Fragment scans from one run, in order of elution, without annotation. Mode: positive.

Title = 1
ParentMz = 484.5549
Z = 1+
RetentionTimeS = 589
483.607 [35]; 484.531 [100]

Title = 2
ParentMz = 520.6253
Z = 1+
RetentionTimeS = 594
462.560 [100]; 502.321 [5]; 503.406 [14]

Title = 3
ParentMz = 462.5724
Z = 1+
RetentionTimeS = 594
143.098 [42]; 145.059 [100]; 146.057 [4]; 429.480 [7];
444.677 [17]

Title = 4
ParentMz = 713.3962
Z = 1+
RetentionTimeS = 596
369.301 [4]; 370.248 [6]; 371.252 [4]; 628.301 [4];
653.202 [5]; 654.390 [32]; 655.363 [100]

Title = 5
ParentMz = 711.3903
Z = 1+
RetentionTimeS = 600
181.027 [6]; 369.183 [100]; 447.170 [29]; 621.313 [5];
653.341 [6]

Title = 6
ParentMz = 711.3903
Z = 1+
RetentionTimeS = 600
369.116 [14]; 653.210 [100]

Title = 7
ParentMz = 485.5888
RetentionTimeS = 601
125.092 [1]; 185.131 [2]; 427.339 [11]; 467.564 [2];
485.588 [100]

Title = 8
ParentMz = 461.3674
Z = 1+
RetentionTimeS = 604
162.111 [20]; 163.095 [5]; 163.117 [66]; 191.112 [8];
204.099 [6]; 205.106 [100]; 206.112 [95]; 223.138 [64];
400.341 [6]; 401.347 [22]

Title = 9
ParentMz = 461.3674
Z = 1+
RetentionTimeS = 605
163.155 [3]; 205.155 [22]; 206.131 [17]; 223.150 [100];
400.448 [7]; 401.368 [19]; 428.408 [30]; 429.363 [71];
442.441 [12]; 443.410 [16]

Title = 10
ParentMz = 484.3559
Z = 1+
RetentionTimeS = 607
483.456 [12]; 484.374 [100]

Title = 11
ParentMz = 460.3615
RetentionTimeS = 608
204.064 [3]; 205.053 [20]; 206.043 [15]; 223.095 [100];
400.290 [8]; 401.320 [19]; 428.309 [26]; 429.323 [67];
442.362 [40]; 443.368 [80]

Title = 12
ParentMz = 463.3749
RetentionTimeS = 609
163.117 [43]; 164.121 [38]; 205.105 [39]; 206.110 [100];
207.115 [79]; 223.139 [34]; 224.143 [70]; 225.146 [42];
402.350 [24]; 403.354 [37]

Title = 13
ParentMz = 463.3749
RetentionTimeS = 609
206.096 [30]; 223.115 [65]; 224.110 [100]; 225.089 [42];
429.340 [26]; 430.325 [81]; 431.306 [75]; 443.352 [33];
444.347 [59]; 445.332 [26]

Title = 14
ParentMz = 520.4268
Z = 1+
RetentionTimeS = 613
265.270 [9]; 378.112 [10]; 435.131 [19]; 444.358 [8];
461.318 [50]; 462.380 [28]; 470.237 [12]; 488.511 [11];
501.857 [11]; 503.453 [100]

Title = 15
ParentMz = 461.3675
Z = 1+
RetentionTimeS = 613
162.111 [12]; 163.117 [45]; 164.121 [22]; 205.105 [72];
206.111 [100]; 207.115 [40]; 223.138 [33]; 224.143 [33];
401.346 [9]; 402.351 [19]

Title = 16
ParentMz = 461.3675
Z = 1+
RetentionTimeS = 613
205.137 [22]; 206.088 [30]; 223.120 [100]; 224.120 [72];
401.400 [16]; 402.380 [20]; 429.376 [60]; 430.331 [77];
443.383 [29]; 444.359 [18]

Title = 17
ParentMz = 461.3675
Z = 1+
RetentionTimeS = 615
162.111 [20]; 163.095 [4]; 163.117 [61]; 191.112 [8];
204.099 [7]; 205.106 [100]; 206.112 [90]; 223.138 [58];
400.341 [5]; 401.347 [18]

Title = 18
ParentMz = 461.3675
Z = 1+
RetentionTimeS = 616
205.099 [20]; 206.071 [17]; 222.168 [6]; 223.089 [100];
400.303 [7]; 401.338 [19]; 428.384 [23]; 429.324 [70];
442.323 [11]; 443.334 [16]

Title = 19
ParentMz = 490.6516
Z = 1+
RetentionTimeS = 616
114.092 [12]; 132.124 [35]; 173.115 [11]; 191.112 [11];
192.119 [16]; 202.102 [9]; 205.149 [9]; 234.130 [8];
251.134 [5]; 252.139 [100]

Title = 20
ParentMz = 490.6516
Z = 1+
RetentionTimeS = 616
192.134 [10]; 252.143 [51]; 405.010 [8]; 430.169 [13];
433.385 [12]; 454.190 [10]; 457.441 [12]; 458.475 [100];
472.396 [23]; 473.506 [60]

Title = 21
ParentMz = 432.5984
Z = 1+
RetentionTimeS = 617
113.095 [48]; 114.073 [72]; 115.077 [12]; 132.108 [100];
133.122 [4]; 368.311 [14]; 372.674 [57]; 374.380 [5];
400.396 [6]; 415.266 [20]

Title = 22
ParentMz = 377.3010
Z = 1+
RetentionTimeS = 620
85.074 [100]; 86.079 [23]; 87.036 [13]; 92.058 [48];
102.068 [14]; 115.955 [7]; 132.004 [64]; 135.119 [15];
359.406 [18]; 360.307 [16]

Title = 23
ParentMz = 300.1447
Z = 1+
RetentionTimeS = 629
215.124 [13]; 240.183 [4]; 241.041 [11]; 242.279 [5];
254.226 [5]; 255.217 [13]; 258.134 [7]; 264.305 [5];
282.312 [35]; 283.228 [100]

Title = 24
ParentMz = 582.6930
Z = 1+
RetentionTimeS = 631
372.171 [3]; 523.489 [10]; 524.591 [100]; 526.107 [14];
565.343 [4]

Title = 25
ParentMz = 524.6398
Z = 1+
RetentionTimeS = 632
131.112 [3]; 132.096 [20]; 132.118 [14]; 146.112 [33];
192.140 [100]; 224.166 [10]

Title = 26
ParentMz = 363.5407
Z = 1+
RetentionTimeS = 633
90.126 [100]; 191.232 [24]; 221.079 [19]; 239.745 [23];
263.763 [24]

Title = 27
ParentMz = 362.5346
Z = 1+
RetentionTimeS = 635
88.999 [8]; 125.157 [6]; 153.177 [6]; 250.186 [16];
280.023 [11]; 281.175 [12]; 306.097 [100]; 321.187 [10];
333.112 [9]; 347.214 [37]

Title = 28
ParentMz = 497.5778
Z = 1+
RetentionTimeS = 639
137.069 [20]; 179.082 [16]; 197.093 [88]; 436.655 [3];
465.534 [100]

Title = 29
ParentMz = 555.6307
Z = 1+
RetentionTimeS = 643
495.473 [41]; 496.704 [22]; 497.429 [60]; 498.406 [52];
519.407 [31]; 527.639 [69]; 536.903 [34]; 537.514 [100];
538.479 [70]; 539.624 [30]

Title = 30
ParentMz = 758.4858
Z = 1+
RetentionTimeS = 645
407.194 [10]; 503.216 [13]; 505.200 [34]; 570.886 [9];
697.837 [15]; 699.025 [35]; 699.923 [100]; 701.024 [44];
740.398 [16]; 741.585 [18]

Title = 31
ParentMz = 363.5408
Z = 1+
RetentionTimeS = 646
90.126 [100]; 137.951 [66]; 169.857 [84]; 182.043 [69];
335.346 [100]

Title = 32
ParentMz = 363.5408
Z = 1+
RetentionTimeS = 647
99.134 [32]; 114.117 [14]; 133.104 [10]; 195.152 [20];
247.120 [24]; 257.165 [17]; 303.153 [14]; 335.361 [76];
336.340 [16]; 347.422 [100]

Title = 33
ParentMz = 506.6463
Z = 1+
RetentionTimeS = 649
149.159 [5]; 154.061 [11]; 164.921 [20]; 173.078 [94];
174.082 [26]; 205.104 [100]; 206.108 [41]; 305.229 [10];
393.108 [5]; 474.558 [8]

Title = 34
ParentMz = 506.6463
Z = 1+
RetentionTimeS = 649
205.037 [7]; 206.079 [3]; 446.458 [4]; 447.519 [3];
448.546 [59]; 473.474 [6]; 474.504 [100]; 488.468 [8];
497.666 [11]

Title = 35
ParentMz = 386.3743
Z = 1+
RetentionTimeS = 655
250.276 [29]; 296.127 [33]; 326.262 [85]; 327.218 [100];
330.089 [18]; 331.207 [50]; 350.318 [31]; 351.239 [29];
368.354 [89]; 369.323 [82]

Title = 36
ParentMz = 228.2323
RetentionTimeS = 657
88.118 [45]; 142.048 [8]; 164.953 [8]; 167.204 [17];
169.123 [8]; 170.203 [9]; 185.902 [17]; 209.201 [6];
210.183 [57]; 211.145 [100]

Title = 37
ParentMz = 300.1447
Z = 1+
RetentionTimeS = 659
170.072 [5]; 200.154 [7]; 212.177 [6]; 240.093 [6];
241.099 [11]; 242.015 [11]; 264.124 [4]; 268.168 [5];
282.180 [60]; 283.262 [100]

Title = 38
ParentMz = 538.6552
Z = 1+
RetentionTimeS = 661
131.112 [3]; 132.096 [36]; 132.118 [21]; 146.112 [45];
206.155 [100]; 238.182 [11]

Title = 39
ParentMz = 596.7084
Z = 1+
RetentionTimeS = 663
99.851 [10]; 132.096 [39]; 146.112 [34]; 162.173 [13];
206.155 [100]; 257.178 [10]; 278.851 [24]; 325.339 [12];
464.262 [11]

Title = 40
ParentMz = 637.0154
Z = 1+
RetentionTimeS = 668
329.243 [4]; 330.246 [4]; 337.023 [4]; 393.087 [16];
469.119 [5]; 525.181 [35]; 581.244 [100]

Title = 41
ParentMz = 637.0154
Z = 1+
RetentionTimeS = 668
525.192 [4]; 581.179 [100]

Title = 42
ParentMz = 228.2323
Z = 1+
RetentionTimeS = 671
88.018 [65]; 116.135 [23]; 158.088 [14]; 167.833 [27];
170.119 [13]; 175.110 [21]; 182.175 [28]; 192.143 [15];
210.167 [42]; 211.198 [100]

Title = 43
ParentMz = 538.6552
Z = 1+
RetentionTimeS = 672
132.096 [41]; 132.118 [24]; 146.112 [54]; 206.155 [100];
238.181 [10]

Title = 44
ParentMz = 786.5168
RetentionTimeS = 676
533.221 [100]; 568.355 [88]; 701.295 [77]; 702.033 [58];
704.732 [53]; 726.471 [37]; 748.256 [35]; 750.457 [33];
768.666 [30]; 769.577 [69]

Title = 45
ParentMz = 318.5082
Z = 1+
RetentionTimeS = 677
79.087 [16]; 95.111 [100]; 120.151 [12]; 124.148 [21];
127.141 [67]; 128.171 [7]; 134.160 [12]; 151.065 [6];
214.756 [6]; 272.228 [4]

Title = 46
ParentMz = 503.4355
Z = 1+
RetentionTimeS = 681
131.112 [26]; 132.096 [22]; 146.112 [42]; 163.138 [4];
205.149 [100]; 237.175 [13]; 425.369 [4]; 471.410 [7]

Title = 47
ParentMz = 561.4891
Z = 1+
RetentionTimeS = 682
277.779 [3]; 463.337 [4]; 501.370 [4]; 502.833 [16];
503.455 [100]; 505.319 [4]; 543.352 [7]; 544.247 [4]

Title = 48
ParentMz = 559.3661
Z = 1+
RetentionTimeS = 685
240.866 [25]; 474.088 [22]; 499.129 [30]; 500.559 [42];
501.372 [33]; 503.268 [93]; 540.587 [29]; 541.472 [100];
542.506 [63]; 550.517 [21]

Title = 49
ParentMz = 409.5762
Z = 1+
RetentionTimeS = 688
108.142 [5]; 109.081 [100]

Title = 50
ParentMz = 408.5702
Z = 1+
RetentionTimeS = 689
108.139 [50]; 109.124 [100]; 375.705 [29]

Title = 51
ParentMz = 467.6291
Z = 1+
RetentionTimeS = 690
227.201 [34]; 306.371 [100]; 339.407 [37]; 365.311 [40];
407.439 [25]; 408.496 [83]; 409.344 [27]; 449.481 [27];
450.219 [27]; 451.457 [24]

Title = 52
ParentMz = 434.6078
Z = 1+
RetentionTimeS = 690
134.134 [100]

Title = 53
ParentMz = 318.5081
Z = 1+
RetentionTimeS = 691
95.116 [100]; 111.134 [73]; 121.157 [6]; 153.095 [7];
166.158 [3]; 258.051 [13]; 269.021 [4]; 315.742 [8]

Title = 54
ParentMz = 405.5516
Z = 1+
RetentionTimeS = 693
105.051 [100]; 372.710 [33]

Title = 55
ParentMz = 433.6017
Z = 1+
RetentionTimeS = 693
133.128 [34]; 134.134 [100]

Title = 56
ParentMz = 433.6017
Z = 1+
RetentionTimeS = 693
133.123 [37]; 134.099 [100]; 414.826 [13]

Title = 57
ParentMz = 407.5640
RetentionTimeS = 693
105.077 [9]; 107.090 [19]; 108.096 [94]; 109.102 [100]

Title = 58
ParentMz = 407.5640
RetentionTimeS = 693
105.068 [23]; 106.090 [13]; 107.086 [25]; 108.102 [91];
109.069 [100]; 295.090 [5]; 376.194 [13]

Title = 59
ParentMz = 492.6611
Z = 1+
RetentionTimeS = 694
396.348 [100]; 407.176 [31]; 433.407 [87]; 447.394 [53];
456.217 [27]; 460.672 [25]; 461.525 [34]; 474.579 [64];
475.362 [88]; 483.743 [38]

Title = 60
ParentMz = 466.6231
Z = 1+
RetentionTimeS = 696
109.144 [20]; 211.136 [38]; 306.258 [100]; 347.133 [19];
381.077 [25]; 406.226 [57]; 407.231 [97]; 408.282 [60];
448.378 [85]; 449.324 [97]

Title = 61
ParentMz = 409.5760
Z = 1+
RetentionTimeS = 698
108.061 [6]; 109.095 [100]

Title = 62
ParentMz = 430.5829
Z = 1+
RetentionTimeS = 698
130.109 [100]

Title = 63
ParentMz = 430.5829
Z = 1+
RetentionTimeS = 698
130.083 [100]; 131.146 [3]; 411.660 [5]; 413.362 [6]

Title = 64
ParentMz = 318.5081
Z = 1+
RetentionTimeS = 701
89.108 [4]; 95.095 [100]; 111.124 [85]; 150.094 [5];
190.792 [10]; 203.169 [5]; 206.157 [10]; 222.270 [9];
239.266 [9]; 300.244 [5]

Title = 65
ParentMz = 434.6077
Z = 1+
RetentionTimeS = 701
134.134 [100]; 135.137 [32]

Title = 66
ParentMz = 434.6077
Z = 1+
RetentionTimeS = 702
134.110 [100]; 135.089 [42]; 169.079 [3]; 397.255 [5];
416.739 [8]; 418.270 [5]

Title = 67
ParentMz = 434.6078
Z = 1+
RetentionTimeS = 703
133.128 [3]; 134.134 [100]

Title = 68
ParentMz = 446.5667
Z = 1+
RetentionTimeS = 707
104.081 [8]; 105.075 [5]; 128.064 [11]; 147.104 [100]

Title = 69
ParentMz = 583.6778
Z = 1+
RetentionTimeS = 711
443.126 [6]; 499.180 [10]; 524.641 [23]; 525.601 [100];
538.564 [6]; 547.843 [8]; 553.129 [5]; 553.806 [10];
565.364 [7]; 566.340 [11]

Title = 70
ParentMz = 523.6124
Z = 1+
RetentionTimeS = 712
205.170 [16]; 206.133 [19]; 207.140 [4]; 223.248 [23];
224.164 [39]; 462.716 [14]; 490.666 [30]; 491.552 [100];
504.659 [18]; 505.609 [22]

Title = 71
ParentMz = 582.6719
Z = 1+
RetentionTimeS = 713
378.133 [9]; 421.324 [19]; 484.897 [8]; 523.317 [11];
524.520 [100]; 525.153 [21]; 526.171 [28]; 546.276 [14];
564.438 [9]; 565.500 [18]

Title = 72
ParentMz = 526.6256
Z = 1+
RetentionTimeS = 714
164.123 [64]; 165.128 [45]; 205.106 [34]; 206.111 [100];
207.116 [91]; 208.120 [33]; 224.145 [32]; 225.149 [54];
226.153 [23]; 507.613 [19]

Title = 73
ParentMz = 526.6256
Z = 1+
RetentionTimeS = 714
205.118 [18]; 206.124 [52]; 207.141 [52]; 208.113 [22];
224.167 [60]; 225.131 [100]; 226.123 [52]; 465.667 [76];
492.670 [42]; 506.673 [63]

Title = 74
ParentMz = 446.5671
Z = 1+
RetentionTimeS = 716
104.061 [8]; 105.052 [4]; 128.016 [11]; 147.049 [100];
258.998 [9]

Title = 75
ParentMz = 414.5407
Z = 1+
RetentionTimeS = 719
114.048 [4]; 115.025 [100]

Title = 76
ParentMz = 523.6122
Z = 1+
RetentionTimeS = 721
163.117 [48]; 164.123 [62]; 191.112 [6]; 204.099 [11];
205.106 [79]; 206.112 [100]; 207.118 [20]; 223.138 [24];
224.145 [55]; 505.604 [6]

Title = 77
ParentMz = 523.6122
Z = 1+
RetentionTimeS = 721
163.104 [4]; 164.121 [3]; 205.118 [15]; 206.119 [17];
207.113 [4]; 223.129 [19]; 224.134 [41]; 491.595 [100];
504.600 [17]; 505.615 [22]

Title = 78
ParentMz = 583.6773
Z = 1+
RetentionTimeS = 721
284.824 [10]; 371.206 [18]; 393.310 [7]; 494.701 [7];
499.203 [8]; 525.421 [100]; 526.525 [61]; 552.539 [15];
558.937 [10]; 567.296 [96]

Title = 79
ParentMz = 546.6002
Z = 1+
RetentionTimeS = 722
513.570 [13]; 529.335 [100]

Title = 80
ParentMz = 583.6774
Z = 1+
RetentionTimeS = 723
328.939 [23]; 435.459 [31]; 499.548 [23]; 524.617 [55];
525.641 [100]; 540.900 [34]; 550.623 [24]; 565.605 [34];
566.467 [80]; 567.313 [45]

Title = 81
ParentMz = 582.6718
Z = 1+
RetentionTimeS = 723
426.215 [25]; 497.675 [35]; 522.751 [15]; 523.817 [29];
524.737 [63]; 526.235 [100]; 527.247 [27]; 547.257 [14];
564.434 [43]; 565.452 [54]

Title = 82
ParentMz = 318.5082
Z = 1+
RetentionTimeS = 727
133.052 [40]; 134.158 [93]; 140.111 [70]; 182.979 [48];
199.119 [41]; 256.231 [72]; 257.912 [49]; 298.081 [58];
300.236 [100]; 301.202 [79]

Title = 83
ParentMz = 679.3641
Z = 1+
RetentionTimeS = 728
396.417 [36]; 410.369 [58]; 459.710 [31]; 563.518 [30];
616.248 [51]; 621.374 [86]; 649.115 [55]; 653.452 [34];
661.587 [100]; 662.598 [72]

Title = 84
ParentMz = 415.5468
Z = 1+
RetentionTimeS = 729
115.072 [100]

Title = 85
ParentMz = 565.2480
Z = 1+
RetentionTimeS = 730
215.119 [3]; 241.214 [3]; 271.215 [10]; 279.086 [5];
335.162 [16]; 453.101 [6]; 509.211 [100]

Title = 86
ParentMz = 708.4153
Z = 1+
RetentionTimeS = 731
424.274 [17]; 463.343 [43]; 588.770 [14]; 621.491 [100];
622.475 [71]; 670.042 [25]; 676.527 [17]; 688.624 [36];
690.505 [28]; 691.398 [25]

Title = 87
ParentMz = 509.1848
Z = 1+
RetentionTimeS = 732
223.062 [13]; 279.124 [8]; 397.063 [4]; 453.121 [100]

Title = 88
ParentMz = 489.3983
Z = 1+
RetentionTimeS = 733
162.111 [21]; 163.095 [7]; 163.117 [66]; 164.101 [7];
191.112 [6]; 204.099 [6]; 205.106 [100]; 206.112 [94];
223.138 [43]; 429.379 [13]

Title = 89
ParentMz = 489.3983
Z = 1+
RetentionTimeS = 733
205.117 [27]; 206.095 [22]; 222.242 [11]; 223.129 [100];
428.344 [8]; 429.335 [23]; 456.443 [33]; 457.327 [76];
470.351 [13]; 471.378 [20]

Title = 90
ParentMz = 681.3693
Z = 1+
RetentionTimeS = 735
357.408 [3]; 474.996 [4]; 566.251 [7]; 621.275 [28];
622.373 [100]; 623.325 [3]; 625.270 [4]; 639.344 [13];
662.436 [5]

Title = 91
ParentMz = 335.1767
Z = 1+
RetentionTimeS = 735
193.103 [3]; 205.017 [4]; 213.175 [7]; 215.126 [7];
223.064 [21]; 243.204 [43]; 271.209 [37]; 277.140 [8];
279.081 [100]; 281.108 [8]

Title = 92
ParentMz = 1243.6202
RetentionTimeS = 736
510.143 [4]; 621.325 [58]; 622.293 [100]; 623.256 [64]

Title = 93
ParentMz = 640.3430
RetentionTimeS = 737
332.162 [4]; 388.292 [4]; 433.317 [19]; 434.277 [8];
475.124 [8]; 580.425 [6]; 584.459 [24]; 622.958 [16];
623.587 [100]; 629.740 [6]

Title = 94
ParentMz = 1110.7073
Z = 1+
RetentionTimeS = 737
489.456 [36]; 490.544 [52]; 640.210 [21]; 644.330 [49];
719.265 [34]; 757.448 [41]; 951.785 [100]; 1025.591 [51];
1035.759 [17]; 1093.521 [72]

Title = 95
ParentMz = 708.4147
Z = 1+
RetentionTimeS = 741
390.249 [16]; 452.547 [26]; 591.056 [22]; 592.610 [17];
621.352 [29]; 622.514 [100]; 652.276 [17]; 665.335 [26];
673.807 [20]; 691.335 [21]

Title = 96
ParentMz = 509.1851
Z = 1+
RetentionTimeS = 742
223.012 [13]; 279.069 [8]; 397.058 [4]; 453.100 [100]

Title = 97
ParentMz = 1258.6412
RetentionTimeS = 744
638.314 [54]; 856.272 [35]; 1045.363 [30]; 1095.338 [28];
1113.925 [43]; 1162.118 [18]; 1173.279 [100]; 1200.767 [26];
1214.678 [16]; 1222.976 [19]

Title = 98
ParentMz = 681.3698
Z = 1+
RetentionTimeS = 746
500.441 [18]; 596.174 [69]; 596.969 [37]; 607.169 [16];
621.368 [86]; 622.363 [100]; 623.499 [67]; 645.338 [21];
663.502 [79]; 673.065 [45]

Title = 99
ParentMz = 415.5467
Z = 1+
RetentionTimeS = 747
115.052 [100]

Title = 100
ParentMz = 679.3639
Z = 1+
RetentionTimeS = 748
437.392 [16]; 593.499 [28]; 594.319 [45]; 595.216 [20];
621.420 [50]; 639.001 [12]; 643.522 [13]; 653.458 [13];
661.536 [81]; 662.476 [100]

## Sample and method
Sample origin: Homo sapiens
Acquired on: LTQ Velos ETD
Clinical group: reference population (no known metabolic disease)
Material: cerebrospinal fluid
Method: lipidomics LC-MS/MS positive mode
Title: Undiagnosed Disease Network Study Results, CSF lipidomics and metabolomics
